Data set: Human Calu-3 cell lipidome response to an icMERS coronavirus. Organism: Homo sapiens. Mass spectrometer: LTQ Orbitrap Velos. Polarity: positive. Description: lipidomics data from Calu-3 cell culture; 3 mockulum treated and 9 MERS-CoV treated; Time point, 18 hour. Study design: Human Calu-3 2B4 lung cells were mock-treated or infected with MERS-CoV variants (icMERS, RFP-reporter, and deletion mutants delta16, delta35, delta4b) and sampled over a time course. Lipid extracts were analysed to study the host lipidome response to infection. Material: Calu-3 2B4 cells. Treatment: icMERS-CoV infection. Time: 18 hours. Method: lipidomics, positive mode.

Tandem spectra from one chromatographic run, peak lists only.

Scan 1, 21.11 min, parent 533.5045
peak_list <- data.frame(peak_mz = c(163.116, 219.219, 237.215, 245.266, 254.193, 263.187, 280.248, 281.037, 433.209, 445.468, 459.428, 473.509, 475.430, 487.366, 488.447, 489.407, 515.445, 516.598),
  ab = c(1, 1, 2, 4, 39, 13, 100, 1, 3, 2, 2, 3, 1, 1, 3, 3, 10, 5))

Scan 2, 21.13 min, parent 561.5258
peak_list <- data.frame(peak_mz = c(245.191, 246.182, 247.238, 263.206, 264.222, 265.211, 280.229, 281.249, 282.240, 543.604, 544.561),
  ab = c(6, 8, 2, 9, 15, 9, 60, 100, 54, 3, 1))

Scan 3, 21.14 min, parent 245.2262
peak_list <- data.frame(peak_mz = c(121.019, 133.005, 134.038, 147.041, 148.080, 149.078, 150.107, 161.109, 162.103, 163.083, 164.117, 175.131, 176.124, 189.127, 190.092, 204.156, 218.160, 245.224),
  ab = c(27, 34, 26, 36, 64, 34, 39, 52, 76, 37, 47, 60, 98, 33, 72, 38, 37, 100))

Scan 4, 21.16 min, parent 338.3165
peak_list <- data.frame(peak_mz = c(97.054, 171.882, 192.180, 197.990, 211.998, 226.173, 240.189, 254.264, 268.151, 278.252, 282.216, 283.276, 286.128, 296.227, 302.231, 303.351, 320.366, 321.236),
  ab = c(8, 9, 6, 6, 11, 15, 9, 16, 7, 12, 41, 8, 6, 7, 9, 11, 100, 50))

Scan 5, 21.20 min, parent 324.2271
peak_list <- data.frame(peak_mz = c(124.161, 149.138, 166.136, 180.090, 182.100, 184.127, 226.210, 254.292, 264.203, 265.322, 266.301, 268.276, 278.304, 288.313, 289.356, 296.343, 306.215, 307.254),
  ab = c(5, 5, 6, 4, 7, 4, 7, 6, 9, 26, 14, 17, 6, 17, 6, 8, 100, 34))

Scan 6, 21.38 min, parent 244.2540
peak_list <- data.frame(peak_mz = c(80.989, 95.068, 107.110, 109.106, 119.060, 121.070, 123.080, 133.067, 135.061, 147.059, 149.057, 161.083, 163.116, 175.118, 177.216, 189.161, 203.230, 217.154),
  ab = c(8, 9, 7, 17, 12, 25, 5, 38, 29, 53, 41, 71, 30, 100, 14, 39, 32, 19))

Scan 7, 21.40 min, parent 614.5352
peak_list <- data.frame(peak_mz = c(140.082, 348.363, 363.323, 389.402, 460.464, 461.507, 475.458, 476.539, 501.508, 502.484, 503.468, 529.430, 530.257, 542.609, 596.595, 597.513, 599.550),
  ab = c(4, 1, 2, 1, 9, 2, 29, 5, 9, 100, 16, 1, 1, 2, 1, 5, 3))

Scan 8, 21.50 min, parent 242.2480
peak_list <- data.frame(peak_mz = c(84.086, 88.053, 97.096, 107.000, 111.032, 113.928, 155.103, 168.180, 182.081, 186.230, 196.097, 198.153, 200.232, 206.137, 223.258, 224.181, 225.201, 226.123),
  ab = c(18, 78, 15, 9, 15, 12, 12, 14, 27, 10, 24, 33, 33, 13, 18, 61, 100, 11))

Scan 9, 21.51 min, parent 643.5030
peak_list <- data.frame(peak_mz = c(140.107, 377.254, 378.261, 402.260, 445.316, 458.323, 475.314, 489.379, 501.378, 514.388, 531.377, 557.440, 570.449, 571.456, 587.439, 625.493, 628.474, 643.502),
  ab = c(1, 5, 2, 1, 35, 1, 5, 11, 3, 1, 68, 15, 1, 1, 1, 1, 1, 100))

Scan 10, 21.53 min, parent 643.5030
peak_list <- data.frame(peak_mz = c(377.310, 378.281, 445.337, 475.324, 489.487, 490.440, 501.418, 531.434, 557.595, 587.513, 613.487, 625.546),
  ab = c(2, 5, 11, 3, 2, 1, 3, 100, 10, 1, 1, 1))

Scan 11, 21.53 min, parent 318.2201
peak_list <- data.frame(peak_mz = c(138.988, 149.061, 211.958, 240.254, 246.963, 251.258, 277.711, 300.233, 316.197),
  ab = c(75, 87, 100, 79, 71, 70, 78, 81, 90))

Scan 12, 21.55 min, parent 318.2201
peak_list <- data.frame(peak_mz = c(95.112, 99.021, 138.089, 157.087, 181.111, 182.036, 195.003, 221.168, 242.920, 246.096, 258.195, 261.262, 262.249, 263.182, 276.262, 282.199, 286.341, 301.174),
  ab = c(12, 8, 11, 11, 9, 8, 12, 9, 10, 14, 14, 16, 9, 28, 17, 24, 23, 100))

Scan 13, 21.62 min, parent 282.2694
peak_list <- data.frame(peak_mz = c(128.050, 137.143, 142.100, 151.152, 157.196, 165.124, 166.172, 167.170, 177.210, 181.170, 184.156, 185.208, 245.230, 246.273, 247.250, 264.262, 265.269, 266.037),
  ab = c(1, 1, 1, 2, 1, 2, 2, 2, 1, 1, 1, 1, 3, 5, 39, 15, 100, 1))

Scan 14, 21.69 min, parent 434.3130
peak_list <- data.frame(peak_mz = c(98.984, 125.000, 128.953, 134.034, 154.123, 155.125, 155.898, 171.150, 184.074, 210.951, 211.956, 289.172, 298.086, 302.247, 349.211, 389.738, 416.354, 417.357),
  ab = c(29, 19, 4, 3, 8, 4, 100, 7, 23, 5, 3, 3, 3, 12, 5, 3, 7, 4))

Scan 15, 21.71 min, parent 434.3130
peak_list <- data.frame(peak_mz = c(154.139, 154.987, 171.071, 210.834, 302.333, 304.331, 321.033, 322.917, 323.954, 333.695, 349.223, 358.401, 376.395, 378.197, 379.147, 389.269, 416.387, 417.304),
  ab = c(10, 11, 21, 11, 38, 12, 33, 46, 9, 9, 35, 11, 11, 14, 14, 13, 93, 100))

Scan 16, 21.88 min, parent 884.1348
peak_list <- data.frame(peak_mz = c(340.062, 482.176, 510.130, 528.126, 544.190, 604.292, 685.483, 719.717, 729.657, 737.288, 797.653, 799.430, 821.310, 822.818, 824.547, 826.535, 865.771, 867.308),
  ab = c(10, 8, 100, 38, 7, 11, 10, 10, 6, 10, 77, 6, 7, 6, 9, 6, 8, 8))

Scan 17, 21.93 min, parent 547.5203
peak_list <- data.frame(peak_mz = c(245.205, 251.309, 263.298, 268.237, 269.038, 280.240, 280.975, 443.398, 529.483, 530.514),
  ab = c(5, 1, 12, 34, 1, 100, 1, 1, 4, 4))

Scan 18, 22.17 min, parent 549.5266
peak_list <- data.frame(peak_mz = c(184.140, 246.238, 247.241, 263.263, 264.275, 265.279, 268.260, 269.294, 270.256, 280.318, 281.244, 464.157, 486.387, 489.343, 491.406, 513.392, 531.602, 532.746),
  ab = c(4, 5, 4, 5, 15, 7, 15, 36, 18, 47, 100, 5, 2, 6, 3, 2, 19, 11))

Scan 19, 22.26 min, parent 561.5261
peak_list <- data.frame(peak_mz = c(245.311, 246.266, 247.206, 263.235, 264.317, 265.330, 280.255, 281.270, 282.259, 294.284, 457.439, 489.816, 501.525, 502.411, 508.602, 526.551, 543.503, 544.564),
  ab = c(3, 4, 3, 5, 14, 8, 55, 100, 57, 6, 3, 3, 4, 5, 3, 7, 29, 23))

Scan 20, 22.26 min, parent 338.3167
peak_list <- data.frame(peak_mz = c(109.101, 116.872, 121.101, 128.953, 166.850, 182.205, 184.146, 194.181, 279.959, 294.138, 296.295, 296.331, 304.080),
  ab = c(42, 27, 51, 56, 35, 25, 36, 31, 32, 30, 84, 100, 31))

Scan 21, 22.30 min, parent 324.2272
peak_list <- data.frame(peak_mz = c(123.153, 125.091, 170.157, 184.099, 196.217, 198.202, 210.161, 212.254, 226.282, 239.241, 247.285, 254.309, 264.308, 265.240, 266.210, 267.302, 289.220, 306.252),
  ab = c(7, 6, 16, 20, 9, 10, 6, 18, 14, 7, 7, 24, 13, 11, 7, 6, 8, 100))

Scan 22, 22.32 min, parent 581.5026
peak_list <- data.frame(peak_mz = c(314.196, 393.213, 431.312, 438.432, 440.761, 461.441, 496.189, 507.538, 521.521, 523.480, 524.470, 525.170, 536.538, 537.328, 538.256, 545.626, 563.489, 564.447),
  ab = c(10, 15, 14, 12, 14, 16, 22, 17, 29, 14, 10, 27, 11, 27, 10, 26, 100, 74))

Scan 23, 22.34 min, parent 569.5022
peak_list <- data.frame(peak_mz = c(290.192, 302.146, 439.425, 465.242, 481.380, 483.380, 484.190, 495.364, 503.762, 509.407, 511.483, 513.260, 537.448, 551.485, 552.593, 553.467, 560.911, 569.501),
  ab = c(10, 14, 13, 23, 13, 10, 14, 13, 9, 30, 16, 14, 8, 100, 30, 23, 13, 56))

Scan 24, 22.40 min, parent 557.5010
peak_list <- data.frame(peak_mz = c(278.013, 283.290, 290.187, 346.104, 387.346, 418.828, 482.998, 497.393, 498.507, 499.331, 513.067, 514.287, 521.410, 522.477, 539.447, 540.506, 546.284, 549.014),
  ab = c(18, 26, 24, 15, 23, 16, 17, 21, 15, 40, 26, 14, 20, 24, 72, 100, 26, 48))

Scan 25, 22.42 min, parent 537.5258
peak_list <- data.frame(peak_mz = c(234.273, 251.226, 252.160, 268.236, 269.241, 270.230, 282.048, 477.473, 479.361, 501.489, 504.190, 519.460, 520.225, 521.212),
  ab = c(2, 2, 3, 49, 100, 53, 1, 2, 1, 1, 3, 6, 8, 3))

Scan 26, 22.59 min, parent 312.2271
peak_list <- data.frame(peak_mz = c(137.071, 149.115, 150.183, 169.049, 179.206, 183.136, 193.042, 200.203, 234.166, 242.197, 249.295, 256.199, 270.285, 271.116, 276.226, 285.116, 294.274, 295.319),
  ab = c(4, 3, 3, 3, 3, 4, 3, 3, 4, 3, 4, 4, 21, 6, 10, 3, 100, 31))

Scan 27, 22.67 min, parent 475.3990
peak_list <- data.frame(peak_mz = c(209.111, 321.320, 322.320, 348.358, 362.275, 363.306, 364.273, 376.377, 403.417, 404.367, 419.336, 457.430, 460.450, 461.527),
  ab = c(5, 27, 3, 1, 1, 100, 11, 1, 10, 2, 3, 3, 22, 4))

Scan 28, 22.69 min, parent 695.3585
peak_list <- data.frame(peak_mz = c(310.217, 406.391, 424.153, 489.267, 495.318, 519.602, 547.046, 573.668, 580.692, 610.463, 637.990, 639.267, 656.693, 659.257, 660.475, 663.681, 677.742, 686.763),
  ab = c(10, 9, 7, 8, 8, 11, 9, 7, 13, 100, 11, 18, 15, 11, 8, 8, 50, 35))

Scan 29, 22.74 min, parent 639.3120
peak_list <- data.frame(peak_mz = c(147.117, 239.047, 337.024, 338.028, 339.029, 393.087, 394.090, 395.092, 470.121, 471.124, 525.181, 526.185, 527.187, 581.256, 582.246, 583.249, 639.313),
  ab = c(2, 1, 4, 5, 3, 7, 10, 9, 3, 4, 3, 17, 36, 1, 24, 100, 10))

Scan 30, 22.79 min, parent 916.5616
peak_list <- data.frame(peak_mz = c(245.227, 263.237, 337.024, 393.087, 469.116, 525.181, 581.244, 637.307),
  ab = c(1, 2, 2, 6, 2, 23, 100, 31))

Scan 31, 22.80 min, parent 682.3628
peak_list <- data.frame(peak_mz = c(393.087, 525.181, 581.243, 637.307),
  ab = c(3, 15, 100, 50))

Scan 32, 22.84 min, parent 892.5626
peak_list <- data.frame(peak_mz = c(256.264, 337.024, 393.087, 469.119, 525.181, 581.243, 637.306),
  ab = c(13, 2, 7, 2, 23, 100, 34))

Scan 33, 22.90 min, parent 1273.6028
peak_list <- data.frame(peak_mz = c(469.169, 525.177, 581.264, 637.334, 638.089),
  ab = c(3, 16, 43, 100, 2))

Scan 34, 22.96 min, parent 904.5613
peak_list <- data.frame(peak_mz = c(147.117, 239.047, 268.264, 295.110, 337.024, 393.087, 469.118, 525.181, 581.243, 637.307),
  ab = c(3, 2, 2, 2, 18, 29, 9, 51, 100, 7))

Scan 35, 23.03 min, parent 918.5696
peak_list <- data.frame(peak_mz = c(263.195, 264.202, 280.252, 281.271, 282.240, 581.378, 582.432, 583.427, 637.446, 638.437, 639.412),
  ab = c(2, 2, 6, 5, 2, 2, 3, 4, 34, 92, 100))

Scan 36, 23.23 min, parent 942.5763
peak_list <- data.frame(peak_mz = c(289.255, 337.023, 393.087, 469.121, 525.180, 581.243, 637.306),
  ab = c(2, 2, 7, 1, 24, 100, 28))

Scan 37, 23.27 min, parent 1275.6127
peak_list <- data.frame(peak_mz = c(337.108, 469.252, 470.247, 525.229, 526.381, 527.345, 581.310, 582.328, 583.377, 637.370, 638.425, 639.381, 1265.427),
  ab = c(2, 2, 4, 19, 16, 6, 41, 43, 22, 65, 100, 65, 2))

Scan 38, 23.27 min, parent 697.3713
peak_list <- data.frame(peak_mz = c(106.988, 107.097, 111.939, 115.036, 116.989, 163.944, 190.803, 403.839, 525.186, 528.168, 577.514, 581.243, 599.501, 637.306, 659.287),
  ab = c(6, 5, 5, 5, 5, 5, 7, 5, 10, 6, 13, 100, 16, 80, 10))

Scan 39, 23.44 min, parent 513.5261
peak_list <- data.frame(peak_mz = c(158.966, 164.201, 207.813, 235.767, 256.264, 257.267, 258.270, 274.093, 345.019, 361.890, 380.072, 496.087),
  ab = c(2, 2, 2, 2, 56, 100, 48, 2, 2, 2, 2, 2))

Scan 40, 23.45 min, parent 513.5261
peak_list <- data.frame(peak_mz = c(256.255, 257.240, 258.219, 495.446),
  ab = c(50, 100, 56, 1))

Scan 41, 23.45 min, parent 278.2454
peak_list <- data.frame(peak_mz = c(91.036, 92.071, 107.878, 107.914, 278.248),
  ab = c(8, 8, 9, 9, 100))

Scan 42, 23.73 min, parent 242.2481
peak_list <- data.frame(peak_mz = c(71.061, 88.056, 102.093, 139.978, 153.023, 161.155, 164.186, 167.174, 170.035, 181.967, 184.098, 185.068, 196.048, 197.122, 201.238, 207.187, 224.117, 225.151),
  ab = c(51, 27, 34, 10, 10, 11, 14, 8, 7, 14, 31, 13, 13, 11, 17, 58, 100, 53))

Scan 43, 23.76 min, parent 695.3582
peak_list <- data.frame(peak_mz = c(378.379, 439.374, 440.188, 467.549, 503.394, 567.795, 597.686, 602.982, 610.388, 615.372, 621.473, 634.528, 635.817, 651.682, 660.631, 663.708, 677.444, 678.437),
  ab = c(30, 38, 100, 40, 47, 43, 38, 33, 73, 29, 27, 41, 47, 43, 52, 33, 53, 39))

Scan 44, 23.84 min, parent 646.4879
peak_list <- data.frame(peak_mz = c(391.271, 429.390, 432.453, 475.467, 487.423, 492.470, 517.654, 518.483, 534.417, 535.482, 541.639, 560.449, 574.611, 599.590, 628.690, 631.599, 632.653),
  ab = c(2, 1, 2, 9, 2, 7, 2, 8, 100, 3, 8, 3, 4, 20, 2, 19, 1))

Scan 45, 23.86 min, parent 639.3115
peak_list <- data.frame(peak_mz = c(147.117, 239.045, 241.052, 296.113, 337.025, 338.026, 339.029, 393.087, 394.090, 395.092, 470.123, 471.123, 525.180, 526.184, 527.187, 582.246, 583.249, 639.310),
  ab = c(2, 2, 2, 1, 6, 6, 6, 8, 14, 12, 5, 4, 2, 18, 40, 22, 100, 8))

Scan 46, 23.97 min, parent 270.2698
peak_list <- data.frame(peak_mz = c(84.056, 88.079, 109.122, 123.018, 139.078, 143.062, 160.192, 163.131, 170.205, 171.197, 186.067, 210.230, 217.135, 228.198, 233.270, 235.259, 252.246, 253.227),
  ab = c(1, 1, 2, 3, 1, 1, 1, 2, 1, 1, 2, 1, 3, 2, 1, 15, 28, 100))

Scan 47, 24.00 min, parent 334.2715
peak_list <- data.frame(peak_mz = c(97.119, 98.895, 166.123, 222.185, 252.182, 278.209, 304.261, 316.300, 334.275),
  ab = c(3, 3, 5, 6, 3, 4, 100, 7, 23))

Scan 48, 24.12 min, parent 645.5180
peak_list <- data.frame(peak_mz = c(111.117, 140.107, 277.215, 362.268, 363.274, 364.283, 388.282, 390.300, 430.327, 431.337, 444.345, 445.356, 461.335, 487.400, 491.394, 517.398, 559.457, 645.519),
  ab = c(3, 2, 2, 2, 16, 2, 9, 3, 2, 100, 4, 2, 7, 8, 3, 51, 6, 18))

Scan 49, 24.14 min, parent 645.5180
peak_list <- data.frame(peak_mz = c(364.336, 388.425, 431.371, 444.396, 460.445, 461.386, 487.556, 491.443, 517.459, 526.298, 533.540, 559.501, 583.546, 585.566, 587.595, 589.594, 615.636, 627.552),
  ab = c(5, 1, 23, 1, 2, 5, 8, 2, 100, 5, 2, 16, 1, 2, 1, 2, 2, 3))

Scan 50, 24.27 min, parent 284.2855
peak_list <- data.frame(peak_mz = c(129.093, 137.046, 138.012, 150.054, 151.027, 157.089, 164.110, 185.191, 192.150, 199.111, 200.195, 214.191, 228.225, 247.181, 248.242, 249.218, 266.235, 267.236),
  ab = c(2, 2, 2, 3, 3, 2, 3, 2, 2, 2, 2, 3, 2, 5, 21, 55, 34, 100))

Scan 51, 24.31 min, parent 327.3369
peak_list <- data.frame(peak_mz = c(105.049, 123.028, 177.095, 197.237, 209.052, 215.263, 228.187, 243.188, 250.997, 252.130, 253.246, 257.287, 267.057, 268.167, 285.283, 299.328, 309.271, 310.270),
  ab = c(6, 7, 13, 9, 12, 9, 8, 13, 100, 8, 7, 11, 20, 17, 8, 12, 79, 19))

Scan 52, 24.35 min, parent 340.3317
peak_list <- data.frame(peak_mz = c(83.117, 109.133, 123.109, 180.102, 186.076, 200.108, 209.124, 243.231, 270.229, 273.254, 280.344, 284.298, 291.337, 304.367, 308.340, 309.375, 322.379, 323.393),
  ab = c(7, 8, 11, 8, 11, 11, 14, 11, 12, 8, 48, 21, 10, 18, 14, 7, 100, 30))

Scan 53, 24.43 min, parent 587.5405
peak_list <- data.frame(peak_mz = c(282.287, 289.230, 306.296, 370.208, 434.303, 446.392, 447.049, 489.305, 499.365, 527.459, 529.431, 541.606, 545.636, 552.398, 555.461, 560.369, 569.509, 570.428),
  ab = c(70, 19, 100, 30, 10, 51, 51, 10, 13, 17, 28, 11, 12, 14, 9, 9, 60, 14))

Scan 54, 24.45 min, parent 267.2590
peak_list <- data.frame(peak_mz = c(95.026, 96.041, 97.120, 98.119, 110.076, 111.034, 112.044, 123.054, 124.126, 136.129, 137.125, 148.996, 150.132, 152.099, 164.070, 247.282, 248.229, 249.246),
  ab = c(13, 8, 11, 8, 8, 10, 8, 6, 7, 9, 7, 6, 8, 9, 9, 10, 92, 100))

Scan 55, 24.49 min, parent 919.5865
peak_list <- data.frame(peak_mz = c(242.162, 282.279, 337.024, 393.087, 394.088, 429.449, 469.116, 470.128, 525.181, 526.184, 581.243, 582.246, 637.306, 638.309, 756.061, 876.027),
  ab = c(1, 2, 3, 8, 4, 1, 3, 1, 20, 21, 79, 100, 19, 35, 1, 1))

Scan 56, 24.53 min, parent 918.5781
peak_list <- data.frame(peak_mz = c(282.280, 337.024, 393.087, 469.119, 525.181, 581.243, 637.306),
  ab = c(2, 2, 7, 2, 24, 100, 26))

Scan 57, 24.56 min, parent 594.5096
peak_list <- data.frame(peak_mz = c(95.085, 109.101, 135.117, 184.170, 234.084, 245.227, 247.243, 248.099, 257.174, 263.237, 264.181, 265.253, 280.264, 282.280, 313.236, 344.193, 346.209, 362.204),
  ab = c(3, 4, 3, 4, 5, 10, 4, 5, 7, 24, 7, 6, 18, 35, 100, 44, 97, 10))

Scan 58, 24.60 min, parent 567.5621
peak_list <- data.frame(peak_mz = c(265.182, 267.189, 282.286, 283.263, 284.240, 285.240, 286.230, 423.393, 426.717, 493.424, 495.576, 507.409, 521.472, 523.415, 531.375, 532.546, 549.473, 550.555),
  ab = c(2, 4, 19, 63, 100, 68, 23, 2, 2, 2, 7, 4, 2, 2, 4, 2, 11, 6))

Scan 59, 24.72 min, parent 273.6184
peak_list <- data.frame(peak_mz = c(135.176, 142.077, 147.112, 151.100, 152.047, 175.156, 186.112, 196.144, 200.145, 213.147, 215.082, 216.217, 217.217, 218.169, 239.151, 245.300, 255.270, 256.299),
  ab = c(18, 29, 19, 20, 20, 32, 15, 69, 31, 13, 18, 39, 100, 24, 21, 15, 84, 58))

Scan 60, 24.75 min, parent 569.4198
peak_list <- data.frame(peak_mz = c(284.286, 285.166, 286.301, 287.199, 288.215, 311.254, 342.968, 428.435, 429.342, 439.041, 508.514, 509.465, 510.839, 525.375, 533.555, 551.570, 552.435, 560.288),
  ab = c(4, 7, 4, 3, 100, 4, 3, 5, 7, 4, 5, 2, 4, 2, 4, 14, 3, 3))

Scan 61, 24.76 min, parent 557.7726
peak_list <- data.frame(peak_mz = c(294.314, 345.210, 371.317, 417.172, 418.136, 425.375, 434.361, 469.421, 483.516, 497.462, 501.427, 521.392, 522.503, 523.399, 539.478, 540.532, 541.550, 549.696),
  ab = c(16, 14, 19, 53, 31, 17, 14, 24, 19, 47, 15, 21, 22, 15, 58, 100, 29, 16))

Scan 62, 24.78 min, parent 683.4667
peak_list <- data.frame(peak_mz = c(355.020, 369.238, 401.268, 402.256, 429.092, 498.476, 543.304, 551.389, 570.760, 609.478, 623.563, 624.550, 625.470, 627.349, 628.327, 647.633, 665.504, 666.205),
  ab = c(5, 16, 15, 22, 39, 9, 7, 6, 6, 7, 17, 7, 11, 100, 18, 7, 21, 24))

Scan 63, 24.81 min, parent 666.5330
peak_list <- data.frame(peak_mz = c(184.077, 282.308, 327.266, 383.260, 384.210, 385.212, 418.479, 494.351, 525.817, 542.621, 546.496, 581.557, 592.575, 606.559, 610.438, 648.624, 649.447, 666.535),
  ab = c(4, 5, 5, 14, 64, 100, 5, 4, 99, 11, 6, 5, 5, 6, 6, 16, 16, 28))

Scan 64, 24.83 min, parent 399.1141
peak_list <- data.frame(peak_mz = c(199.061, 233.170, 251.180, 255.108, 267.122, 273.175, 296.332, 299.125, 309.271, 325.249, 335.364, 339.097, 343.317, 353.439, 354.316, 371.440, 381.422, 382.420),
  ab = c(10, 6, 16, 22, 11, 14, 10, 100, 7, 14, 7, 23, 8, 7, 8, 7, 60, 11))

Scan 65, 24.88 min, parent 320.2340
peak_list <- data.frame(peak_mz = c(112.114, 135.078, 149.098, 150.074, 151.090, 177.129, 210.138, 225.254, 235.053, 238.241, 260.289, 261.242, 264.156, 278.346, 286.324, 292.217, 302.335, 303.280),
  ab = c(10, 18, 18, 10, 11, 14, 26, 12, 15, 20, 25, 19, 27, 22, 11, 10, 100, 90))

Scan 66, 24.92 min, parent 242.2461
peak_list <- data.frame(peak_mz = c(87.962, 102.060, 109.074, 110.109, 116.021, 125.144, 135.025, 139.026, 147.163, 167.085, 170.218, 183.093, 185.032, 196.144, 206.117, 207.197, 224.173, 225.218),
  ab = c(8, 8, 5, 4, 5, 3, 5, 5, 5, 5, 3, 4, 6, 5, 5, 53, 23, 100))

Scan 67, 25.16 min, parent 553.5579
peak_list <- data.frame(peak_mz = c(248.236, 266.304, 267.254, 270.270, 271.266, 272.226, 282.256, 283.269, 284.271, 535.548, 536.531),
  ab = c(1, 3, 1, 31, 56, 31, 50, 100, 53, 2, 2))

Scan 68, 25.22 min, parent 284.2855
peak_list <- data.frame(peak_mz = c(129.029, 143.083, 149.093, 150.157, 151.160, 164.092, 171.152, 179.168, 193.191, 199.160, 200.186, 213.187, 214.228, 247.268, 248.247, 249.242, 266.242, 267.226),
  ab = c(2, 2, 2, 3, 2, 2, 2, 2, 2, 2, 2, 2, 2, 6, 16, 51, 33, 100))

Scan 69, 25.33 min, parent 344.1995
peak_list <- data.frame(peak_mz = c(180.153, 205.128, 233.104, 245.133, 247.072, 251.175, 260.142, 263.306, 273.273, 280.331, 288.204, 299.212, 300.227, 302.142, 326.247, 327.201, 340.214, 342.279),
  ab = c(10, 16, 10, 32, 28, 12, 18, 36, 15, 83, 15, 11, 14, 15, 100, 72, 11, 16))

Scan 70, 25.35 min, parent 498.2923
peak_list <- data.frame(peak_mz = c(217.031, 268.253, 274.079, 304.327, 310.271, 338.302, 358.136, 407.359, 413.197, 434.383, 438.359, 440.328, 441.294, 442.256, 453.464, 463.494, 480.358, 481.385),
  ab = c(100, 4, 3, 10, 4, 3, 5, 3, 3, 3, 7, 3, 3, 6, 3, 3, 43, 13))

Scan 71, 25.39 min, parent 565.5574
peak_list <- data.frame(peak_mz = c(247.184, 248.196, 265.205, 266.263, 267.235, 282.274, 283.261, 284.233),
  ab = c(2, 2, 2, 3, 2, 52, 100, 52))

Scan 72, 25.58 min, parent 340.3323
peak_list <- data.frame(peak_mz = c(209.008, 214.209, 228.251, 242.266, 265.326, 266.302, 269.303, 281.296, 282.321, 284.306, 287.273, 295.282, 298.328, 305.285, 309.297, 310.332, 322.357, 323.291),
  ab = c(4, 4, 6, 4, 8, 8, 29, 7, 5, 7, 8, 4, 6, 7, 42, 4, 100, 39))

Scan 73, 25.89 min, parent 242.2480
peak_list <- data.frame(peak_mz = c(101.126, 111.048, 123.073, 125.026, 161.011, 164.107, 167.984, 179.175, 181.975, 197.155, 199.104, 201.170, 206.053, 207.177, 220.104, 224.199, 225.251, 226.150),
  ab = c(6, 5, 6, 8, 6, 7, 7, 6, 16, 13, 8, 6, 12, 23, 5, 100, 86, 8))

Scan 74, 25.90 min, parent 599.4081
peak_list <- data.frame(peak_mz = c(128.953, 146.118, 186.939, 219.174, 220.178, 221.181, 267.109, 336.203, 347.845, 366.102, 374.116, 429.246, 584.109),
  ab = c(5, 3, 2, 89, 100, 44, 3, 3, 2, 3, 2, 3, 3))
